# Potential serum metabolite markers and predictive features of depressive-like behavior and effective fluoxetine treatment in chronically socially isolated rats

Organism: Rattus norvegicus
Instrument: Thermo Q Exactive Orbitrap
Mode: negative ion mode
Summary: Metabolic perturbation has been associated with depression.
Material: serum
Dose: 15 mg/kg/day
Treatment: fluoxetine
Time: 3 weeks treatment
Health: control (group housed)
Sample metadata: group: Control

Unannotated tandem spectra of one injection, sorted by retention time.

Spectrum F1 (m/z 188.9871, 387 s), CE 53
Product m/z|intensity
71.921|20
81.954|45
82.961|23
108.023|100
109.031|58

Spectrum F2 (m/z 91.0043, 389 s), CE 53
Product m/z|intensity
53.678|86
65.146|97
69.811|78
85.786|100

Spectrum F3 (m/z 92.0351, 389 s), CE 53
Product m/z|intensity
55.190|9
64.627|9
85.390|9
92.035|100

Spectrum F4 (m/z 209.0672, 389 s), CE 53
Product m/z|intensity
79.053|71
80.965|83
91.975|100
108.897|70
116.986|82
118.114|77
130.034|84

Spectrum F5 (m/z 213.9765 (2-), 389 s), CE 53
Product m/z|intensity
65.003|34
72.728|20
79.958|100
91.973|18
93.282|19
94.408|19
117.036|48
134.021|48
148.521|19
164.597|19
173.999|63
188.350|19
217.994|20
268.040|28

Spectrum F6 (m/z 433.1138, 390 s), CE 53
Product m/z|intensity
59.014|64
91.020|64
91.973|96
91.977|88
141.107|55
296.956|64
433.114|100

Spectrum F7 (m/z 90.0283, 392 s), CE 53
Product m/z|intensity
50.709|3
60.405|3
75.428|3
78.211|3
81.003|3
86.007|3
90.028|100

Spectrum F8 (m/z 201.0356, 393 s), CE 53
Product m/z|intensity
58.533|69
58.728|87
62.699|66
79.038|77
91.040|74
149.213|90
150.006|100

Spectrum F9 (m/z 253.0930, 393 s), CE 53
Product m/z|intensity
59.014|27
64.009|15
89.025|100
96.065|19

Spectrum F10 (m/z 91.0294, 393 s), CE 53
Product m/z|intensity
51.205|17
52.843|19
55.744|19
72.905|20
73.074|22
76.122|24
91.029|100

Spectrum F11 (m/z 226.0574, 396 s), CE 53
Product m/z|intensity
61.988|100
91.976|73
98.997|30
127.082|33

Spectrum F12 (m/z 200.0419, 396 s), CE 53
Product m/z|intensity
91.976|97
94.256|100
120.612|82
126.082|88
179.466|86

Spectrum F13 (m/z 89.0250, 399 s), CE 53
Product m/z|intensity
71.014|3
87.009|2
89.025|100

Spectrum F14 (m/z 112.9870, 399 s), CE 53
Product m/z|intensity
67.687|3
68.996|100
69.035|9
80.483|3
97.317|4

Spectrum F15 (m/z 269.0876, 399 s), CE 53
Product m/z|intensity
91.975|93
117.035|100
198.838|78
213.086|69

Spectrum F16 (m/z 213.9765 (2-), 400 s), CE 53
Product m/z|intensity
63.024|20
65.003|20
79.958|100
83.014|9
107.015|9
117.036|51
118.040|8
134.021|38
134.523|14
151.005|5
173.998|58
174.501|17
268.038|37
269.042|13

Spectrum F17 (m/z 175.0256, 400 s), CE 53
Product m/z|intensity
87.009|89
88.013|100
88.101|86
121.033|80

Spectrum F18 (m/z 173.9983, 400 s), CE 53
Product m/z|intensity
63.024|23
75.106|12
79.958|100
117.036|48
134.021|48

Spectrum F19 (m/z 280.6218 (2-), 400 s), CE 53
Product m/z|intensity
53.015|4
59.278|5
66.249|5
77.967|5
79.958|84
80.966|20
87.509|6
96.961|100
98.958|6
124.009|8
188.929|6
280.622|38
365.329|7
464.284|24

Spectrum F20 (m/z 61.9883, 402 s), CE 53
Product m/z|intensity
61.988|100

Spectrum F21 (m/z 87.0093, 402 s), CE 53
Product m/z|intensity
54.456|8
54.512|7
61.574|7
70.248|7
80.264|9
82.909|7
87.009|100

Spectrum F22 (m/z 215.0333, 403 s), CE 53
Product m/z|intensity
53.914|70
54.059|76
83.077|85
83.876|73
112.103|76
134.018|87
137.015|100
206.226|89

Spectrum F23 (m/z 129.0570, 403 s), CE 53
Product m/z|intensity
52.517|39
54.705|33
56.727|34
59.546|34
84.944|100
103.160|42
104.134|46
114.736|36
126.675|46
129.057|44

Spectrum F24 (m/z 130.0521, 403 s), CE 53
Product m/z|intensity
66.569|13
73.281|13
81.892|15
88.041|100
100.668|15
105.783|14
117.598|15
130.051|14

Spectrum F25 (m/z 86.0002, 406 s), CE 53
Product m/z|intensity
59.283|14
74.680|14
74.893|14
78.238|14
86.000|100

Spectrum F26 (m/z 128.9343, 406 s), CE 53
Product m/z|intensity
73.293|37
80.643|32
84.944|100
85.030|40
92.362|29
97.352|34
111.941|35
122.234|28

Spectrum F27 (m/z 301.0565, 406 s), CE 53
Product m/z|intensity
71.388|77
77.566|100
112.912|76
118.776|83

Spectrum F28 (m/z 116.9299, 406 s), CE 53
Product m/z|intensity
73.030|39
91.974|19
99.927|100
116.930|67

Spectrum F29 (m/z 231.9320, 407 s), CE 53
Product m/z|intensity
57.675|58
75.021|70
77.797|68
83.609|61
91.975|98
95.680|72
99.927|100
210.518|84

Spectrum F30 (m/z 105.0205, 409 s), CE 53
Product m/z|intensity
59.014|20
72.993|44
75.009|38
83.869|2
105.021|100

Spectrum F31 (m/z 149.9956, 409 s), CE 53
Product m/z|intensity
53.988|59
57.899|88
68.120|68
71.759|62
73.791|66
99.800|70
107.336|75
108.241|67
122.355|82
149.995|100

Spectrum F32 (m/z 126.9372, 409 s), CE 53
Product m/z|intensity
82.947|100
91.977|57
120.303|44

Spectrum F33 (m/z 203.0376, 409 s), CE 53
Product m/z|intensity
80.068|12
112.098|14
115.022|100
153.135|12
203.036|69

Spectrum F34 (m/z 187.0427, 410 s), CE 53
Product m/z|intensity
50.014|14
89.081|19
91.972|67
115.022|76
187.043|100

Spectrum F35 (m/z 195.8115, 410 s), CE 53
Product m/z|intensity
52.796|25
88.307|26
132.593|34
147.544|29
160.843|100
170.000|32

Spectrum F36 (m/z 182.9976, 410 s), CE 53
Product m/z|intensity
55.907|5
57.034|6
79.958|7
96.961|100
121.070|6

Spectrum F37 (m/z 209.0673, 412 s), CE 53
Product m/z|intensity
50.288|84
55.886|71
70.242|79
72.423|73
75.140|86
80.271|83
91.685|87
99.789|100
103.119|83
118.123|81

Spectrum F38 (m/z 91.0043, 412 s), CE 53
Product m/z|intensity
56.598|95
58.454|82
66.530|100
66.534|93
66.835|91

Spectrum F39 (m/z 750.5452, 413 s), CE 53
Product m/z|intensity
55.063|4
59.013|6
78.959|100
91.975|21
121.843|5
140.014|7
167.183|5
192.857|5
505.835|5
750.545|64

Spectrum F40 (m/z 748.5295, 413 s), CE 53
Product m/z|intensity
78.959|100
132.035|7
236.129|8
275.293|7
345.337|8
715.537|8
748.529|69

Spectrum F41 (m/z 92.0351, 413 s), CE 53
Product m/z|intensity
52.397|10
61.447|11
78.856|11
83.905|13
92.035|100

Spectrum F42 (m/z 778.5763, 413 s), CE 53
Product m/z|intensity
54.902|8
78.959|100
91.977|20
267.268|9
313.233|10
778.578|67

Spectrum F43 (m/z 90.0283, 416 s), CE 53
Product m/z|intensity
90.028|100

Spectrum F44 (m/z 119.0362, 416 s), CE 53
Product m/z|intensity
72.993|42
73.955|8
75.009|31
119.036|100

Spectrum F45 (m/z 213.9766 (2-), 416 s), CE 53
Product m/z|intensity
79.958|100
91.020|2
91.977|7
132.023|5
134.020|2
167.051|5
173.998|34
183.046|4
195.046|3
211.041|9
213.977|3
239.036|3
267.029|4
268.038|35

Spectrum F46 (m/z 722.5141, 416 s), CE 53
Product m/z|intensity
78.959|100
91.972|33
91.978|19
140.973|10
217.804|10
722.512|86

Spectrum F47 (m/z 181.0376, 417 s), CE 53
Product m/z|intensity
91.976|100
103.027|20
138.032|23
168.206|23
181.038|99

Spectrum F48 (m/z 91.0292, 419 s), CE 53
Product m/z|intensity
66.020|15
69.985|16
78.113|16
91.029|100

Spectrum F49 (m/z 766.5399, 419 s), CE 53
Product m/z|intensity
78.959|100
139.875|13
147.116|13
263.095|12
312.173|14
335.309|12
455.055|14
488.707|13
557.464|16
713.738|14
766.544|62

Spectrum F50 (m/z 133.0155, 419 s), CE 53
Product m/z|intensity
71.014|88
72.993|32
91.975|41
115.005|100
133.017|35

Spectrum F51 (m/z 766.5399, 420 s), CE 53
Product m/z|intensity
56.909|32
78.960|100
84.035|44
397.729|44
505.514|45
749.940|47

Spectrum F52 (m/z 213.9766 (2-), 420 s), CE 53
Product m/z|intensity
62.800|16
64.190|17
67.529|14
75.615|18
79.958|100
81.954|29
82.224|20
91.975|28
173.999|23
176.072|19
253.205|20
268.038|30
356.527|24
377.013|20

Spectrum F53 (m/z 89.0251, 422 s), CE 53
Product m/z|intensity
71.014|3
87.009|2
89.025|100

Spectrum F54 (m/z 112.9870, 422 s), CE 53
Product m/z|intensity
51.778|5
68.996|100
71.408|6
88.695|7
91.976|7
102.606|7

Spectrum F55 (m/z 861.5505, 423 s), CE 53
Product m/z|intensity
78.959|100
91.974|9
96.971|8
152.997|2
196.231|2
241.012|4
275.744|2
279.233|9
283.264|14
861.551|39

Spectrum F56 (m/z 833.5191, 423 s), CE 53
Product m/z|intensity
58.051|3
78.959|100
91.973|4
96.971|6
152.997|5
241.013|4
255.233|15
279.233|11
293.335|3
656.091|3
833.519|42

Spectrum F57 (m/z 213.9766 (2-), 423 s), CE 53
Product m/z|intensity
79.958|100
109.095|3
132.023|5
167.051|4
173.998|12
174.500|4
182.919|3
211.041|12
223.698|3
239.036|6
260.627|3
267.030|3
268.038|12
269.042|3

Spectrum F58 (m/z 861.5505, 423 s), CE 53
Product m/z|intensity
61.056|3
78.959|100
96.970|7
140.823|4
279.234|7
283.264|7
328.854|4
358.267|4
474.108|5
480.860|4
683.288|4
712.801|5

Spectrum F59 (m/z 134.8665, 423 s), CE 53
Product m/z|intensity
59.053|12
91.971|32
91.977|45
134.867|100

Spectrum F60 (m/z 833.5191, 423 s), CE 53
Product m/z|intensity
60.090|4
78.959|100
91.976|17
96.971|7
130.156|5
255.234|8
256.236|8

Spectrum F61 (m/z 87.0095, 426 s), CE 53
Product m/z|intensity
56.559|11
62.052|12
64.006|11
64.162|12
69.242|13
73.596|12
87.009|100

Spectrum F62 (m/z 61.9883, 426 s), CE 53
Product m/z|intensity
61.988|100

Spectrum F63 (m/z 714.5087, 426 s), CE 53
Product m/z|intensity
61.953|10
64.957|10
78.959|48
155.095|10
279.232|40
285.306|11
410.843|11
445.700|11
506.773|11
615.823|12
714.508|100

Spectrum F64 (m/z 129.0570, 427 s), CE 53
Product m/z|intensity
52.408|25
55.329|26
57.193|24
64.399|25
84.944|50
91.977|100
94.580|31

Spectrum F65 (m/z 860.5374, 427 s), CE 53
Product m/z|intensity
76.886|5
78.959|100
91.977|4
96.970|4
152.995|4
153.870|4
253.936|4
281.247|5
282.256|6
690.518|5
860.540|35

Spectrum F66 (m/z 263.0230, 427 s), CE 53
Product m/z|intensity
73.990|5
79.958|15
93.035|17
94.103|7
99.898|6
121.031|100
126.931|7
140.946|7
150.034|54
165.057|21
263.023|16

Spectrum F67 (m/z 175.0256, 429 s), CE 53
Product m/z|intensity
51.367|7
58.742|8
59.265|7
59.829|8
61.787|8
69.034|13
81.835|9
83.327|10
87.009|100
102.847|10
114.101|9

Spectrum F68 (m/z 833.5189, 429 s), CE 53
Product m/z|intensity
78.959|100
96.971|8
255.234|16
256.238|4
281.249|7
298.714|3
321.873|3
369.332|4

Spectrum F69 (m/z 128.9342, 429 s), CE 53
Product m/z|intensity
70.632|81
98.388|100
108.805|86
119.984|87

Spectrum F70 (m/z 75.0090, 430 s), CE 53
Product m/z|intensity
53.238|11
53.963|10
56.299|11
75.009|100

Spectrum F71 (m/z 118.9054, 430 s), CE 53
Product m/z|intensity
67.021|21
72.993|100
73.049|25
75.009|80

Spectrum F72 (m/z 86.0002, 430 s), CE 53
Product m/z|intensity
50.173|27
50.926|26
58.161|27
67.455|27
86.000|100

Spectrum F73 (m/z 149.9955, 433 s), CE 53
Product m/z|intensity
54.781|42
63.345|49
81.075|52
83.258|42
106.006|70
121.310|43
149.996|100

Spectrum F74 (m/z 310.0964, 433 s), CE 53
Product m/z|intensity
59.014|31
91.973|100
91.979|50
109.122|29
190.055|51
271.008|27

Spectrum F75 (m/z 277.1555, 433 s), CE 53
Product m/z|intensity
91.976|42
143.838|37
169.012|36
277.157|100

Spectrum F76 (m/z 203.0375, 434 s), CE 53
Product m/z|intensity
55.102|27
65.328|26
86.214|30
115.022|100
130.979|31
203.038|75

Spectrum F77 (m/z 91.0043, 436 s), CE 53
Product m/z|intensity
52.818|71
68.808|89
73.853|81
74.148|100
85.281|100

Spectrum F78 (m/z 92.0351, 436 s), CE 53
Product m/z|intensity
52.648|7
52.897|7
54.554|5
60.293|6
61.359|6
61.673|8
70.250|7
83.728|7
92.035|100

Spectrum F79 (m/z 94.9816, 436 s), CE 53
Product m/z|intensity
50.373|3
50.450|3
70.642|3
79.763|3
79.958|100
91.973|4
94.982|79

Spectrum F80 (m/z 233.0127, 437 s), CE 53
Product m/z|intensity
69.882|16
91.974|40
107.052|36
135.047|100
147.829|26
233.013|47

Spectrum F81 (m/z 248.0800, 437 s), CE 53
Product m/z|intensity
79.958|100
184.003|86
188.996|14
189.224|14
248.080|36

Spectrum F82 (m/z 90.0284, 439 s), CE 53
Product m/z|intensity
54.388|2
71.203|3
90.028|100

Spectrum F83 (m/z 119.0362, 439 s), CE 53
Product m/z|intensity
64.655|8
67.313|7
69.172|8
72.993|45
75.009|34
76.557|7
102.469|8
119.036|100

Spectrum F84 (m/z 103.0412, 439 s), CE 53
Product m/z|intensity
55.521|18
57.034|65
59.014|75
79.220|16
91.292|18
99.168|20
103.041|100

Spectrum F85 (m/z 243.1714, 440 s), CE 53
Product m/z|intensity
78.941|10
91.972|14
91.977|11
112.116|12
130.088|23
132.896|9
140.121|10
166.873|12
184.794|12
199.182|33
200.034|11
243.172|100

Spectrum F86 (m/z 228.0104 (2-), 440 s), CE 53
Product m/z|intensity
60.732|13
63.545|13
79.958|100
91.977|28
119.051|19
137.434|14
145.068|15
183.290|13
228.010|18
248.858|17
342.823|13
371.157|14
389.457|14
398.717|14

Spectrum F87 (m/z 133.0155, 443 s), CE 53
Product m/z|intensity
65.005|10
71.014|83
72.993|32
115.005|100
133.015|32

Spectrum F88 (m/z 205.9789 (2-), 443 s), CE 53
Product m/z|intensity
79.958|100
91.020|9
140.187|4
163.505|4
166.001|22
167.051|4
176.041|4
193.661|3
195.046|25
223.040|8
251.035|6
252.043|37
300.850|4
356.743|4

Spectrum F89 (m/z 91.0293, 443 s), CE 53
Product m/z|intensity
52.801|13
53.219|12
91.029|100

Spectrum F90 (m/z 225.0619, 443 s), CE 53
Product m/z|intensity
63.930|85
76.907|80
91.977|97
120.954|100

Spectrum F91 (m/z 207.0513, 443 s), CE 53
Product m/z|intensity
54.038|18
69.889|17
79.958|100
81.954|34
87.010|23
91.019|20
91.974|19
96.868|20
132.079|19
135.862|17
